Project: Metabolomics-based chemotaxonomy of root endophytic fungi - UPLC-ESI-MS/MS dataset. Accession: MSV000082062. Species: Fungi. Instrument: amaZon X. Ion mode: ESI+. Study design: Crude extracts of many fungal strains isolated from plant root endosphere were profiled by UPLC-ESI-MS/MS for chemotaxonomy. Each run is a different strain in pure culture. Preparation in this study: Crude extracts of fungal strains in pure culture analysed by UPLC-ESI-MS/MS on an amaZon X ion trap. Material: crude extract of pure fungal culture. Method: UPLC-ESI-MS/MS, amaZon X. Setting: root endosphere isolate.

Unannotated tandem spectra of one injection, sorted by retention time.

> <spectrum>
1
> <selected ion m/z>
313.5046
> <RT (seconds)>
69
109.1054 | 983
172.1471 | 242
215.2091 | 200
227.0984 | 672
238.9906 | 282
241.8344 | 400
256.0844 | 198
257.0358 | 806
267.0762 | 942
269.2404 | 498
271.0530 | 641
271.9593 | 192
277.0843 | 500
279.0586 | 190
293.1797 | 382
295.1687 | 1000
296.2522 | 894
311.3022 | 198
//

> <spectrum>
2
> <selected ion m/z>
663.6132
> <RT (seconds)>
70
495.2175 | 248
496.2006 | 147
497.3997 | 44
549.8969 | 49
551.2608 | 808
551.4151 | 76
551.7066 | 136
552.2262 | 341
553.2802 | 60
555.6475 | 41
563.9625 | 44
577.5542 | 59
601.9911 | 69
607.3052 | 1000
607.7082 | 55
608.2781 | 221
636.2414 | 39
645.1360 | 49
//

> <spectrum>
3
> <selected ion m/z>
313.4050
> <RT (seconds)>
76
109.0333 | 142
123.0624 | 157
125.1069 | 175
137.0119 | 285
153.0684 | 221
172.2065 | 267
207.0529 | 136
209.0532 | 148
213.2093 | 144
228.0532 | 177
229.1158 | 199
243.2080 | 221
256.9592 | 224
257.2308 | 409
267.1776 | 479
269.0744 | 294
295.1920 | 1000
311.8658 | 165
//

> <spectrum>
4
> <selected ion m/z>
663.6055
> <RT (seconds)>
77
331.3346 | 53
439.1384 | 67
449.1718 | 65
495.2076 | 329
496.2707 | 143
508.0546 | 57
513.8676 | 59
549.3632 | 62
551.2546 | 784
551.4129 | 92
551.6138 | 60
552.2914 | 453
573.7725 | 53
607.3090 | 1000
607.4637 | 186
608.2649 | 432
638.7166 | 54
649.3670 | 64
//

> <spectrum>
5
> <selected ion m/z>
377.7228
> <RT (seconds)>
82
157.1155 | 473
159.0683 | 580
171.1079 | 662
197.1498 | 380
199.0841 | 249
213.1363 | 243
230.0217 | 192
239.2173 | 212
250.0384 | 207
251.1016 | 1000
253.0839 | 653
254.9468 | 297
291.1404 | 265
293.2530 | 482
309.2028 | 472
322.9281 | 269
357.1573 | 190
360.1203 | 198
//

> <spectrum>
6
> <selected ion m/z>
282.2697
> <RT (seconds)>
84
109.1469 | 74
119.0797 | 86
121.0295 | 83
123.0548 | 106
128.8980 | 218
153.0533 | 84
163.1177 | 87
195.0975 | 228
203.1782 | 149
211.9283 | 66
244.1781 | 96
245.0180 | 153
246.3033 | 66
247.1924 | 1000
262.0847 | 149
263.1992 | 291
265.2773 | 759
266.2766 | 80
//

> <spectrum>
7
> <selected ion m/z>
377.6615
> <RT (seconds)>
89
129.1081 | 252
141.0215 | 197
143.0090 | 291
155.0723 | 469
159.0676 | 745
164.0531 | 195
171.1315 | 783
196.9956 | 329
199.0198 | 214
251.1315 | 1000
253.2074 | 587
297.2523 | 322
307.2348 | 251
309.1628 | 392
359.2155 | 504
360.2131 | 233
361.1855 | 276
374.8625 | 409
//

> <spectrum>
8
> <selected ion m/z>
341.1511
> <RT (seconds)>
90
116.9596 | 583
123.0837 | 362
148.9344 | 845
179.0217 | 444
211.0220 | 357
248.2363 | 294
254.1048 | 255
265.2384 | 1000
267.9281 | 274
281.1061 | 783
283.3372 | 275
285.2976 | 294
303.1797 | 529
322.1166 | 406
322.3036 | 246
323.2420 | 313
324.0216 | 423
329.1608 | 622
//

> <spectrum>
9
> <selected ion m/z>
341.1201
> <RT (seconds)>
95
121.0607 | 326
137.1371 | 326
143.0530 | 343
163.1797 | 283
177.9595 | 303
201.1469 | 386
206.9906 | 322
240.0218 | 316
263.2097 | 418
265.2804 | 490
277.1468 | 453
282.2083 | 388
294.8351 | 615
312.2120 | 342
321.6781 | 555
321.9826 | 1000
328.8081 | 537
337.7405 | 335
//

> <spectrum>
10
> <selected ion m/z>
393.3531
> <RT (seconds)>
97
149.0103 | 372
165.0532 | 206
173.0795 | 166
201.1646 | 248
211.1740 | 170
222.0843 | 166
249.1531 | 180
251.1075 | 305
267.1506 | 193
268.1136 | 594
269.1904 | 779
280.9280 | 168
293.1522 | 215
307.1448 | 206
335.1114 | 349
374.0208 | 255
376.2782 | 1000
377.2676 | 686
//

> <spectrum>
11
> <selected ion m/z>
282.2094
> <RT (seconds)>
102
129.0844 | 130
135.0732 | 288
136.9280 | 110
148.1468 | 89
149.0306 | 160
163.1631 | 107
170.1312 | 174
177.1469 | 94
191.2130 | 182
194.1779 | 124
198.0911 | 152
222.0843 | 149
246.0995 | 171
247.2327 | 949
263.1110 | 439
264.2474 | 94
265.1815 | 1000
266.1716 | 94
//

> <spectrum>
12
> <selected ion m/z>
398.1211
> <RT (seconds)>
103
197.1146 | 474
217.0445 | 660
226.0428 | 593
252.1263 | 629
253.0831 | 483
262.9613 | 453
271.1636 | 488
284.1126 | 576
310.1344 | 992
312.2761 | 757
335.8347 | 520
336.1722 | 457
337.2993 | 1000
344.2719 | 524
363.2694 | 760
378.2325 | 793
379.1199 | 463
393.3031 | 443
//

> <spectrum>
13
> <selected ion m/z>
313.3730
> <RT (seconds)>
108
110.1033 | 589
137.0941 | 466
153.0269 | 508
165.1506 | 392
171.1109 | 805
172.1156 | 369
191.0582 | 477
224.8326 | 413
239.9909 | 795
247.1779 | 588
257.2106 | 956
258.1471 | 375
277.2120 | 474
279.3044 | 605
286.2091 | 441
289.8964 | 391
294.1154 | 703
306.1231 | 1000
//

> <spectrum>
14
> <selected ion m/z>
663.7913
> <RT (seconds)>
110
335.2025 | 58
336.2403 | 55
359.0850 | 54
381.9604 | 82
474.2097 | 89
495.2366 | 96
496.2383 | 141
496.4802 | 59
497.2741 | 66
551.2799 | 809
551.5282 | 98
552.1827 | 255
552.4043 | 111
567.1473 | 54
583.8036 | 53
600.4827 | 53
607.3022 | 1000
608.3406 | 67
//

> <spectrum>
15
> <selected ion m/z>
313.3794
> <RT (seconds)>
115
109.1324 | 1000
123.0181 | 285
149.0529 | 286
151.1780 | 456
172.1469 | 329
215.0584 | 414
221.1784 | 282
228.0527 | 444
241.2067 | 455
257.2416 | 261
268.1166 | 547
269.1553 | 331
269.3072 | 293
277.1994 | 515
283.7757 | 358
295.0815 | 544
297.9343 | 311
302.0533 | 401
//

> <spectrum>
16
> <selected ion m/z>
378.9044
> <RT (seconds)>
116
131.1372 | 215
135.1151 | 170
155.0633 | 186
157.0803 | 271
159.0314 | 1000
169.1160 | 224
171.0773 | 451
173.1053 | 179
185.0345 | 183
195.1560 | 160
251.0787 | 180
252.1780 | 203
253.1687 | 526
281.3149 | 195
294.1450 | 176
295.1572 | 178
314.9962 | 201
334.1014 | 321
//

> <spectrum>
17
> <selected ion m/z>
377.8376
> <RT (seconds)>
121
137.0841 | 193
142.0410 | 196
156.9751 | 192
159.1450 | 525
171.0584 | 318
183.0605 | 241
198.1129 | 197
199.1665 | 164
223.0704 | 212
250.0810 | 201
251.1490 | 1000
252.0828 | 211
253.2109 | 359
265.1531 | 171
293.1997 | 302
294.9752 | 159
333.2155 | 185
361.3246 | 174
//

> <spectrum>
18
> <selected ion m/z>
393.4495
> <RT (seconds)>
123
134.0470 | 170
149.9275 | 128
211.1229 | 340
223.1467 | 111
251.1591 | 182
267.0753 | 320
268.0957 | 1000
269.0871 | 283
294.9595 | 155
311.1178 | 210
321.1741 | 109
323.2034 | 112
335.2148 | 295
374.2720 | 142
375.2493 | 125
376.2720 | 229
377.2418 | 301
379.2931 | 190
//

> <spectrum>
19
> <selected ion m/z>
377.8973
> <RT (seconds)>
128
121.0218 | 172
123.1157 | 208
155.1064 | 203
157.0790 | 368
159.1232 | 618
163.0219 | 170
171.0291 | 572
196.9458 | 211
211.1779 | 217
224.1155 | 201
224.9920 | 247
251.1451 | 1000
253.1703 | 879
254.1013 | 222
293.1629 | 206
309.0864 | 319
358.2523 | 198
359.2473 | 204
//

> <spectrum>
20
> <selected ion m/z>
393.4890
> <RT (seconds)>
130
185.0904 | 155
209.0217 | 241
225.2090 | 140
237.2086 | 238
251.0657 | 438
266.9742 | 266
268.1105 | 1000
269.1359 | 301
270.0969 | 184
280.0062 | 204
283.0467 | 132
297.0844 | 168
323.2740 | 209
334.0532 | 135
361.1719 | 166
376.3598 | 524
377.1763 | 271
391.2057 | 234
//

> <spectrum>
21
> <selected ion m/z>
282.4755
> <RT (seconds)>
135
114.1468 | 159
124.1104 | 194
125.0519 | 166
135.0567 | 295
139.0218 | 227
149.0295 | 163
166.0315 | 283
173.9279 | 175
191.1471 | 164
192.0224 | 159
211.0224 | 365
211.9281 | 187
221.0726 | 150
227.2190 | 332
245.0536 | 229
247.1508 | 668
263.1377 | 381
265.1946 | 1000
//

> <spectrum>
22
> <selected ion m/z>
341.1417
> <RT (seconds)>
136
110.0840 | 522
123.1034 | 757
139.1140 | 366
151.1042 | 433
155.0845 | 409
174.0531 | 497
227.0846 | 786
243.1782 | 416
246.9605 | 584
248.3029 | 387
256.0844 | 466
262.9907 | 502
265.2726 | 338
295.8343 | 590
304.3026 | 399
312.0544 | 599
321.8032 | 592
322.0530 | 1000
//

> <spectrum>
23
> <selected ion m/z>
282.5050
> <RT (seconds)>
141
123.1058 | 126
125.1168 | 358
136.1363 | 170
149.1918 | 708
161.9304 | 128
163.1670 | 221
166.9608 | 256
179.0933 | 235
183.1463 | 170
183.9905 | 255
193.0535 | 113
206.9591 | 170
208.1463 | 113
209.1364 | 150
247.2229 | 990
263.2376 | 465
265.2053 | 1000
266.2090 | 235
//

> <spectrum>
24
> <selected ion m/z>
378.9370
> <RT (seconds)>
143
157.0654 | 417
159.0927 | 815
171.0627 | 409
172.1019 | 136
172.9486 | 142
182.1157 | 204
185.2127 | 205
197.0656 | 134
217.1156 | 198
251.1219 | 285
253.1263 | 1000
265.1306 | 152
269.2841 | 138
293.1409 | 150
295.1486 | 397
309.2027 | 473
334.2076 | 351
362.2779 | 192
//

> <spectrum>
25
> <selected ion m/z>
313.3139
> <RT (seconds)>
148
121.0609 | 666
137.1181 | 1000
163.0632 | 801
165.2092 | 353
185.1780 | 409
200.0108 | 403
212.1157 | 400
231.0226 | 392
242.9905 | 587
256.1203 | 639
262.0842 | 388
267.2407 | 348
269.2910 | 444
279.2405 | 428
281.0843 | 396
295.3026 | 686
296.2404 | 471
297.3344 | 633
//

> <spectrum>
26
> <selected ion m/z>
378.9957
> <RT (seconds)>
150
142.0517 | 329
157.0878 | 727
159.0619 | 856
171.0692 | 1000
187.2092 | 245
197.0338 | 589
209.0732 | 382
215.1157 | 326
245.1931 | 397
251.1766 | 560
253.1325 | 805
265.0399 | 295
281.0895 | 401
284.2551 | 352
309.0782 | 469
339.2405 | 326
359.1727 | 384
359.9319 | 395
//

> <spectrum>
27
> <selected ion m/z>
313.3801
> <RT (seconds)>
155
103.0373 | 847
108.9902 | 689
156.0479 | 617
163.1750 | 433
179.0530 | 863
212.1469 | 829
227.0842 | 955
231.0215 | 629
242.2422 | 355
253.2289 | 459
255.8653 | 454
257.1810 | 888
261.8041 | 1000
267.1046 | 894
272.0843 | 588
293.0685 | 676
293.9918 | 427
295.1747 | 826
//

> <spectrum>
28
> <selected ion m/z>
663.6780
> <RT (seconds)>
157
334.0934 | 48
340.1781 | 52
359.7420 | 131
439.1156 | 48
495.2365 | 274
496.1937 | 240
550.1479 | 49
551.2474 | 1000
552.3254 | 426
568.2409 | 88
580.9943 | 50
589.2409 | 70
607.3306 | 649
608.3433 | 205
618.2814 | 73
639.4507 | 98
644.3361 | 53
653.0004 | 93
//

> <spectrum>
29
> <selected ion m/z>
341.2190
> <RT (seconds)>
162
109.0836 | 291
122.9429 | 332
137.0842 | 274
150.1776 | 301
215.1468 | 392
227.2711 | 294
231.1782 | 1000
241.0760 | 894
248.3032 | 346
268.1466 | 339
282.2908 | 267
285.3029 | 490
297.3656 | 269
304.3045 | 254
312.3657 | 330
317.2095 | 357
322.0256 | 336
323.2206 | 458
//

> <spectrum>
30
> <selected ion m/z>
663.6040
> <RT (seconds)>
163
327.2094 | 53
435.0843 | 61
449.2095 | 42
482.0846 | 77
495.2690 | 191
496.2421 | 233
502.0844 | 109
551.2430 | 1000
551.6127 | 87
552.3042 | 351
574.7418 | 46
600.9915 | 92
607.3269 | 867
608.2577 | 159
627.0533 | 63
643.9280 | 85
646.8185 | 44
653.9278 | 47
//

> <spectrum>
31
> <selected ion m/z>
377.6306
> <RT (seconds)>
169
142.0469 | 158
157.0462 | 220
159.1411 | 315
160.1155 | 399
171.0560 | 903
172.2049 | 172
185.0994 | 182
197.1505 | 224
226.2634 | 184
251.1330 | 1000
252.1522 | 299
253.0944 | 397
267.1382 | 323
293.1513 | 165
317.2050 | 227
335.1794 | 260
336.2151 | 232
359.0977 | 452
//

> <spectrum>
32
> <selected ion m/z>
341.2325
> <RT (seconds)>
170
107.1158 | 249
125.0841 | 483
164.8969 | 300
170.0844 | 507
235.9903 | 564
247.1823 | 348
257.1156 | 265
276.9905 | 607
280.0782 | 361
282.1468 | 942
285.2408 | 360
297.3654 | 506
308.0845 | 601
310.9282 | 617
317.1472 | 374
322.1686 | 611
323.1422 | 1000
324.3299 | 545
//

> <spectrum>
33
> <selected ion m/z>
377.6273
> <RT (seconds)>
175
142.0876 | 222
143.0346 | 164
159.0442 | 315
171.1165 | 434
195.0704 | 148
237.0894 | 119
249.0651 | 166
251.1389 | 1000
253.1295 | 203
285.2414 | 149
289.1785 | 120
293.1935 | 179
295.2195 | 131
308.2095 | 115
323.3062 | 118
333.2095 | 170
361.0913 | 133
375.6971 | 131
//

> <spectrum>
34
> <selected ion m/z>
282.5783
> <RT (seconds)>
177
120.1466 | 122
123.0600 | 222
125.1305 | 345
143.0531 | 115
149.1705 | 263
165.1781 | 113
167.0218 | 111
177.1040 | 490
185.0260 | 131
191.2420 | 327
195.1157 | 208
212.1471 | 201
245.2096 | 131
247.1997 | 1000
251.0218 | 137
263.0850 | 475
265.1761 | 639
266.1956 | 219
//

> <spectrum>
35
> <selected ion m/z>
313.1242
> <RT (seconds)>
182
109.1065 | 264
137.1351 | 252
145.0109 | 672
146.1466 | 187
147.0528 | 104
161.8969 | 126
172.1742 | 169
175.8968 | 102
177.0510 | 1000
187.9415 | 659
206.2095 | 270
231.1779 | 112
243.1465 | 102
252.1491 | 213
257.1912 | 475
267.3306 | 146
295.0620 | 312
297.0592 | 182
//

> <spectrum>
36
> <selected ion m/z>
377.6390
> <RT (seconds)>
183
154.9927 | 285
157.1181 | 163
159.0763 | 540
171.1375 | 573
183.0040 | 105
197.0645 | 153
199.1052 | 171
250.2990 | 96
251.1356 | 1000
252.1395 | 140
253.2231 | 95
265.2468 | 97
285.1680 | 135
293.1907 | 281
332.1085 | 109
359.3109 | 108
360.0841 | 107
361.1611 | 173
//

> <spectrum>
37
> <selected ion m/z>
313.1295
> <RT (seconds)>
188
111.1188 | 277
120.9909 | 372
122.9219 | 461
145.0306 | 552
159.1469 | 324
177.0510 | 1000
211.1063 | 626
215.0585 | 468
219.1165 | 341
227.1444 | 295
229.9909 | 310
231.0862 | 305
255.1470 | 470
269.7096 | 476
284.0842 | 514
295.1632 | 595
296.1825 | 493
297.0219 | 511
//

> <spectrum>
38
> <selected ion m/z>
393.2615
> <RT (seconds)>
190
172.9672 | 180
211.2093 | 153
227.0443 | 227
239.0554 | 152
249.0718 | 285
251.1231 | 521
268.2121 | 834
269.2564 | 271
296.1467 | 270
296.8347 | 154
330.0858 | 180
348.6503 | 327
353.8968 | 250
361.2717 | 147
374.2726 | 166
375.3141 | 248
375.9718 | 215
376.3188 | 1000
//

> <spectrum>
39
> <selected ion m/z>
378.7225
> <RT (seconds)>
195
144.0141 | 539
145.1846 | 402
157.1822 | 667
158.9897 | 705
159.1471 | 535
170.0218 | 423
197.0726 | 588
199.0925 | 757
251.0719 | 1000
252.1749 | 918
253.1339 | 969
279.1154 | 501
280.0532 | 483
283.2643 | 395
293.1465 | 969
297.1451 | 550
335.1844 | 450
377.0539 | 650
//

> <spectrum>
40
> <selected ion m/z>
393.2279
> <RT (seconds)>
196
151.0218 | 162
223.1109 | 119
224.0459 | 172
249.1781 | 119
267.1281 | 463
268.1772 | 771
269.1145 | 448
270.0219 | 123
305.0880 | 237
309.1837 | 171
332.9907 | 172
335.1107 | 345
355.7415 | 166
361.2129 | 200
372.8690 | 186
373.2730 | 148
376.3029 | 1000
377.2369 | 237
//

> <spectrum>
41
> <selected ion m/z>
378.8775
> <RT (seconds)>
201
147.1299 | 300
157.0965 | 476
158.9723 | 610
171.1227 | 750
183.0671 | 616
225.1615 | 425
235.9910 | 279
239.1469 | 276
251.1177 | 374
253.2079 | 1000
257.1801 | 446
293.1652 | 344
309.1918 | 383
317.1059 | 305
332.0013 | 311
333.9822 | 670
334.2674 | 352
359.3670 | 318
//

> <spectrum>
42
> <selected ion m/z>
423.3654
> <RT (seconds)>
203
170.9905 | 435
187.9592 | 384
240.9908 | 528
281.2093 | 554
310.0221 | 503
310.8969 | 567
327.9691 | 551
334.1980 | 875
360.0537 | 588
366.9905 | 948
379.1662 | 1000
382.3043 | 376
396.4281 | 746
402.1780 | 543
404.9492 | 990
405.2261 | 724
405.9483 | 802
421.4626 | 950
//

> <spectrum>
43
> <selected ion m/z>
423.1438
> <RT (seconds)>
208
198.2096 | 423
215.9595 | 353
225.0537 | 579
308.0329 | 778
311.0125 | 777
314.1471 | 627
349.9596 | 455
361.9842 | 874
368.7602 | 774
386.6787 | 374
395.8032 | 616
404.0310 | 547
405.0531 | 1000
405.2688 | 330
406.0788 | 694
406.9023 | 543
407.1060 | 471
413.8664 | 361
//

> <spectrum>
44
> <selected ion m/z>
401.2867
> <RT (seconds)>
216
132.9988 | 570
145.0121 | 1000
147.0147 | 539
163.0202 | 956
177.0481 | 508
195.2296 | 311
207.1596 | 759
231.1302 | 313
239.0114 | 507
251.1028 | 873
258.1780 | 356
295.0854 | 673
313.1045 | 838
357.1329 | 652
360.8039 | 343
367.1274 | 459
382.3364 | 449
383.3391 | 317
//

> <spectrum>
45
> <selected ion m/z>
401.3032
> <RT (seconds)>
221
133.0388 | 1000
145.1195 | 355
163.0861 | 196
167.0125 | 135
176.9835 | 421
188.9010 | 138
195.1307 | 195
207.0583 | 330
214.9347 | 179
251.0890 | 534
268.9734 | 153
294.8729 | 144
295.0609 | 302
313.0363 | 191
339.1209 | 221
357.1524 | 349
382.1013 | 169
383.0996 | 480
//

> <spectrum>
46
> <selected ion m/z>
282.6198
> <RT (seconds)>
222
145.9917 | 108
149.1032 | 124
153.0864 | 210
157.0216 | 102
167.1152 | 108
179.0844 | 96
181.0854 | 122
189.2094 | 104
223.2723 | 99
247.1408 | 1000
248.0210 | 112
248.2763 | 446
263.1086 | 518
264.9304 | 183
265.1486 | 260
265.3313 | 274
275.8652 | 100
279.9286 | 143
//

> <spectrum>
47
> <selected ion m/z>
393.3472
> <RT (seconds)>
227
193.1782 | 140
215.9830 | 137
249.0222 | 247
265.1805 | 280
267.1904 | 239
268.2390 | 440
269.1743 | 147
300.0232 | 1000
311.2733 | 126
335.2800 | 142
336.2406 | 134
361.0227 | 226
362.0170 | 158
374.0857 | 137
375.0708 | 231
376.1753 | 359
376.9963 | 285
377.2773 | 167
//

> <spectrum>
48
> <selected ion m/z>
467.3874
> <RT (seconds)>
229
332.0761 | 454
334.1398 | 311
335.0074 | 302
379.1397 | 174
405.0556 | 326
410.0457 | 167
415.0390 | 246
423.2188 | 1000
424.0919 | 186
430.1766 | 445
433.2031 | 233
444.3359 | 193
445.9906 | 180
448.2418 | 532
449.0891 | 258
449.3096 | 200
461.7742 | 372
465.0171 | 179
//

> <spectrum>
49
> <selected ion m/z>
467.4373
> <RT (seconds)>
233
308.0148 | 120
328.2093 | 121
334.1897 | 323
361.1403 | 166
379.0445 | 140
379.2169 | 127
391.9593 | 191
405.1693 | 269
421.2457 | 136
423.1605 | 1000
423.3451 | 126
424.1359 | 128
432.9271 | 136
440.0045 | 134
447.9737 | 477
448.3097 | 547
448.9946 | 199
449.2159 | 134
//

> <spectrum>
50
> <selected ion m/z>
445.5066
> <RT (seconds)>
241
133.0612 | 1000
145.0447 | 307
177.0564 | 658
188.9598 | 708
195.0755 | 585
207.0080 | 228
215.0504 | 328
232.9845 | 206
239.0515 | 518
251.1612 | 736
295.0193 | 457
295.9932 | 200
339.0887 | 242
342.0504 | 156
357.2007 | 313
401.2151 | 453
427.1030 | 491
428.9903 | 282
//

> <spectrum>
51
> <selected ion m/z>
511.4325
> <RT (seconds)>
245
241.0845 | 168
265.1467 | 197
292.0531 | 229
293.1779 | 220
338.9913 | 204
379.1591 | 185
385.9905 | 313
405.2276 | 208
424.1743 | 280
467.1706 | 1000
468.1155 | 524
468.2768 | 159
468.9869 | 324
481.9371 | 287
492.1877 | 320
493.0773 | 328
494.1903 | 434
500.4904 | 284
//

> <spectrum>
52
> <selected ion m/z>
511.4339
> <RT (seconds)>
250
285.0216 | 100
287.0844 | 108
361.1717 | 120
377.0844 | 125
379.1020 | 95
423.1189 | 139
440.2719 | 132
446.2718 | 128
453.9952 | 145
466.7142 | 109
467.2052 | 1000
468.1614 | 217
485.0229 | 100
489.8969 | 131
492.1642 | 578
493.2161 | 106
494.0497 | 185
495.2861 | 146
//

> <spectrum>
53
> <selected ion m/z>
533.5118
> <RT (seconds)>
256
151.0217 | 130
177.0563 | 370
189.0504 | 224
190.0432 | 131
195.1103 | 159
215.0739 | 419
221.0446 | 288
239.0640 | 460
251.0989 | 380
283.0472 | 377
295.0811 | 319
339.0533 | 438
382.9415 | 164
383.1943 | 326
445.2423 | 447
446.3290 | 135
489.2214 | 1000
515.2151 | 207
//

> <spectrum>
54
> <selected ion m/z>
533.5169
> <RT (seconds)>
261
177.0412 | 699
215.0457 | 369
221.0805 | 219
239.1141 | 467
283.1630 | 759
295.1398 | 444
327.1686 | 474
339.1331 | 350
371.2365 | 316
383.1903 | 433
427.1337 | 198
445.2712 | 787
489.2323 | 1000
490.1143 | 220
514.6804 | 179
515.0760 | 437
516.1312 | 172
516.8984 | 200
//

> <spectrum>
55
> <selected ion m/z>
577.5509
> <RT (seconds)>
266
177.0351 | 451
189.0898 | 328
195.1125 | 233
215.1267 | 250
221.0261 | 339
239.1645 | 509
251.0860 | 227
265.1334 | 179
283.0400 | 396
339.2088 | 172
340.1825 | 269
383.1290 | 230
401.2458 | 151
445.2286 | 221
471.1519 | 215
489.2621 | 625
533.2231 | 1000
559.1628 | 182
//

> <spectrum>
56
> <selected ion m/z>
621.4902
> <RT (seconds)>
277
221.0754 | 116
239.0601 | 60
321.1306 | 195
322.1232 | 214
327.2172 | 74
383.1787 | 116
533.3068 | 91
548.0976 | 58
548.9702 | 66
557.9668 | 158
573.9889 | 115
575.0763 | 68
576.0031 | 63
577.2032 | 170
578.1113 | 102
601.9485 | 1000
602.9873 | 388
603.9311 | 199
//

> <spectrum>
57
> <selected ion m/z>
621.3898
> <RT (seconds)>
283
238.9910 | 1000
283.0681 | 461
295.1418 | 505
302.1334 | 460
327.1034 | 698
383.1636 | 531
471.1059 | 913
475.2512 | 440
510.8992 | 478
521.8658 | 884
533.1172 | 525
561.1105 | 437
563.0781 | 714
577.2491 | 991
583.9664 | 477
602.0854 | 676
604.8298 | 433
605.1072 | 875
//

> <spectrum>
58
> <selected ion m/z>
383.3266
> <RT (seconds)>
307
187.1299 | 27
189.1890 | 40
249.0924 | 24
311.1771 | 130
312.1942 | 55
329.1689 | 601
330.1746 | 136
347.1901 | 1000
348.1913 | 191
363.1609 | 77
365.1754 | 469
366.1960 | 67
//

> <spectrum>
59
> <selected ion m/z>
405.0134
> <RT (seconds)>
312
247.1329 | 175
248.1323 | 26
263.1151 | 38
265.1682 | 47
367.0085 | 28
385.1100 | 50
387.1696 | 1000
388.1807 | 197
//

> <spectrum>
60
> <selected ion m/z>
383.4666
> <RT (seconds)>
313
189.1350 | 43
221.0460 | 22
265.1576 | 26
311.1672 | 111
312.1041 | 20
329.1588 | 389
330.1819 | 139
347.1708 | 1000
348.1976 | 215
364.1753 | 39
365.1635 | 532
366.1607 | 77
367.0842 | 21
//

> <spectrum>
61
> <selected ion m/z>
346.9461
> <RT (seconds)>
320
187.1531 | 115
189.1094 | 136
199.1649 | 72
201.1068 | 97
203.0522 | 56
213.0863 | 64
221.1039 | 142
231.0807 | 54
249.0922 | 216
251.1219 | 45
265.1086 | 60
287.1266 | 94
293.1833 | 108
309.1799 | 68
311.1378 | 407
327.1443 | 325
328.1506 | 43
329.1568 | 1000
//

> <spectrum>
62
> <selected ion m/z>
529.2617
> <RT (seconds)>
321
229.0957 | 335
322.9747 | 1000
323.9781 | 362
407.4513 | 180
465.0550 | 296
467.1577 | 168
470.0120 | 119
484.1066 | 120
487.0850 | 186
491.8414 | 153
509.8221 | 141
510.2236 | 280
511.1059 | 645
512.0731 | 459
512.9890 | 152
518.5558 | 144
520.1956 | 665
520.6658 | 296
//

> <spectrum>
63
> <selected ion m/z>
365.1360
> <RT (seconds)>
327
123.0674 | 26
147.0900 | 38
187.1785 | 67
189.1319 | 83
201.1304 | 27
203.0721 | 27
205.1139 | 29
221.1258 | 41
223.1006 | 30
249.0530 | 36
293.1953 | 97
311.1791 | 236
312.1849 | 67
329.1781 | 712
330.1704 | 170
345.1926 | 33
347.1655 | 1000
348.1528 | 154
//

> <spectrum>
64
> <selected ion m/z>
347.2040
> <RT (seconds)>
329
123.1045 | 34
145.1070 | 48
147.1119 | 57
185.0957 | 33
187.1265 | 97
189.1464 | 97
201.1544 | 40
203.1376 | 40
205.1605 | 37
221.0925 | 60
249.1517 | 36
275.1310 | 42
287.1513 | 59
293.1633 | 132
311.1506 | 345
327.1589 | 65
329.1522 | 1000
330.1739 | 56
//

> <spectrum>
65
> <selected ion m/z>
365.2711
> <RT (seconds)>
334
147.1057 | 24
187.1312 | 45
189.1089 | 78
249.1710 | 30
293.1349 | 36
311.1603 | 129
312.1484 | 40
327.1556 | 26
329.1949 | 633
330.1915 | 149
345.2020 | 30
347.1662 | 1000
348.1720 | 191
//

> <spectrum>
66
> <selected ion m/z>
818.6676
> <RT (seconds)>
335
378.0515 | 229
419.0694 | 221
436.0914 | 151
437.1605 | 215
455.2521 | 135
630.1903 | 114
648.1635 | 454
666.2509 | 129
724.1367 | 255
740.1701 | 133
780.1871 | 232
781.2034 | 226
782.2923 | 428
783.2589 | 638
798.2841 | 531
799.2384 | 621
800.2722 | 1000
801.3072 | 648
//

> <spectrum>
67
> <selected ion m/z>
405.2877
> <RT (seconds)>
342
163.0224 | 42
245.1364 | 44
247.0905 | 1000
248.1269 | 101
259.0396 | 30
265.0940 | 138
303.1131 | 65
304.1792 | 29
331.1783 | 32
345.1455 | 42
359.1913 | 101
369.2044 | 56
370.1385 | 43
385.1943 | 87
386.1638 | 40
387.1719 | 977
388.1822 | 215
389.1682 | 194
//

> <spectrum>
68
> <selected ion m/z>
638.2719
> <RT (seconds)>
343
478.0437 | 39
479.0516 | 36
504.0455 | 85
505.0356 | 51
522.0998 | 42
523.1116 | 45
525.0794 | 37
540.0217 | 122
541.0209 | 75
558.0565 | 182
559.1072 | 112
560.0181 | 35
602.0316 | 270
603.0507 | 104
618.0949 | 45
620.0493 | 1000
621.0152 | 332
621.9666 | 62
//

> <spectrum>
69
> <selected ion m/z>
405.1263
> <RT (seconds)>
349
229.0980 | 42
245.1242 | 582
246.1116 | 124
247.1003 | 640
248.1242 | 75
263.1256 | 126
265.1293 | 100
319.1365 | 120
331.1719 | 58
345.1088 | 81
357.1946 | 138
359.2042 | 74
369.1577 | 130
381.9850 | 39
385.1709 | 424
386.1493 | 115
387.1620 | 1000
388.1667 | 167
//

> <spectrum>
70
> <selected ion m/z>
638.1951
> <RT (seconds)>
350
478.0640 | 75
479.0938 | 38
504.1116 | 77
507.0630 | 54
522.0482 | 65
523.0090 | 46
540.0778 | 78
558.0415 | 261
559.0261 | 87
576.0082 | 35
602.0267 | 210
603.0273 | 100
604.0237 | 37
619.0846 | 60
620.0234 | 1000
621.0090 | 374
621.3232 | 133
622.1585 | 76
//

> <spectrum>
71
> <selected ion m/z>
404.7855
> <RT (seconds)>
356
229.1059 | 130
245.1117 | 539
246.1318 | 76
247.1429 | 407
248.0822 | 53
249.1024 | 263
263.1270 | 444
319.0995 | 91
331.1824 | 89
345.1221 | 82
357.2347 | 201
359.1345 | 56
369.1456 | 460
370.0829 | 76
385.1198 | 283
386.1652 | 100
387.1615 | 1000
388.1649 | 234
//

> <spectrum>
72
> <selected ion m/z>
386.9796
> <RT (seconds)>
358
163.0210 | 30
227.1001 | 32
229.0996 | 203
245.1342 | 151
247.0990 | 469
248.1418 | 78
287.0714 | 23
303.1254 | 98
341.1674 | 32
349.2013 | 27
351.0860 | 25
367.1602 | 166
368.0059 | 35
369.1613 | 1000
370.1919 | 136
//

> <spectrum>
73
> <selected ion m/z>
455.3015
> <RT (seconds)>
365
306.2088 | 24
313.1497 | 355
314.1287 | 74
321.1857 | 91
331.1440 | 509
332.1959 | 92
333.2010 | 32
349.1164 | 1000
350.1095 | 200
393.0530 | 21
435.1944 | 33
437.2091 | 39
//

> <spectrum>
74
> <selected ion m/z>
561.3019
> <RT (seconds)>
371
324.9719 | 526
326.0092 | 116
401.1696 | 114
453.0379 | 187
454.1291 | 69
471.0782 | 106
481.0037 | 181
497.0073 | 353
497.9804 | 180
499.0190 | 347
500.0945 | 110
515.0520 | 463
516.0262 | 215
516.9816 | 195
542.1269 | 108
543.0026 | 1000
543.9957 | 312
544.9884 | 104
//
